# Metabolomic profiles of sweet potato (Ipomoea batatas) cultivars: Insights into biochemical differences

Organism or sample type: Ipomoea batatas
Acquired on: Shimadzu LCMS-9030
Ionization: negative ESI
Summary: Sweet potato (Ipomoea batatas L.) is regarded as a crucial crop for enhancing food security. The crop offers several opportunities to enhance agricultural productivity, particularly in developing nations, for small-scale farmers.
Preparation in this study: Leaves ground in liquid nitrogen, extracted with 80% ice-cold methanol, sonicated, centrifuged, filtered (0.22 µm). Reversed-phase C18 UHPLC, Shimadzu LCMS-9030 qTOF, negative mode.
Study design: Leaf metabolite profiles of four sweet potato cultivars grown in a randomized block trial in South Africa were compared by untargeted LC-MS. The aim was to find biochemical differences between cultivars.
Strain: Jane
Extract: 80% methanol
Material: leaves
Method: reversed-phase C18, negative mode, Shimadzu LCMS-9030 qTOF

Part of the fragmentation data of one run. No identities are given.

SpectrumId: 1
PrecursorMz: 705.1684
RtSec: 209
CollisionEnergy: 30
mz: [191.057, 321.038, 339.051, 513.104]
y: [207, 153, 999, 856]

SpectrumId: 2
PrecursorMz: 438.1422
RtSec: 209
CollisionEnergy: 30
mz: [133.029, 161.023, 179.035]
y: [229, 999, 141]

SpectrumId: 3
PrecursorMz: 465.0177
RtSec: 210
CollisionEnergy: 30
mz: [191.056, 192.997, 385.062]
y: [999, 264, 115]

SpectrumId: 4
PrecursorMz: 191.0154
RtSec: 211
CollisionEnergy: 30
mz: [191.053]
y: [999]

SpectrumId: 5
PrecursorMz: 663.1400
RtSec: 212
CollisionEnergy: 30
mz: [225.114, 305.070, 305.109, 305.853]
y: [65, 999, 253, 35]

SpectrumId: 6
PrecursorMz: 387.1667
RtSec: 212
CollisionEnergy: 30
mz: [163.112]
y: [999]

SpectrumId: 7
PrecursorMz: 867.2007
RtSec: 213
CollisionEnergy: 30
mz: [229.014, 339.050, 403.071, 675.137, 687.171, 693.146, 867.199]
y: [329, 304, 146, 617, 84, 265, 999]

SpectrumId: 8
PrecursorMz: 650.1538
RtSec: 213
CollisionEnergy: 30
mz: [230.083, 246.078, 274.073, 292.082]
y: [157, 999, 937, 855]

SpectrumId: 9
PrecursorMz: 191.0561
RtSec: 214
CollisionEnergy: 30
mz: [123.251]
y: [999]

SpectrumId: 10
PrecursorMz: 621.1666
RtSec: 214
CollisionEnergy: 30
mz: [168.732, 263.096]
y: [22, 999]

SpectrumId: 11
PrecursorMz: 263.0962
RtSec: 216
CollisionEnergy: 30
mz: [232.613]
y: [999]

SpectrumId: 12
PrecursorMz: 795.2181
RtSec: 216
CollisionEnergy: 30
mz: [263.096, 339.052, 531.116, 795.214]
y: [999, 555, 603, 80]
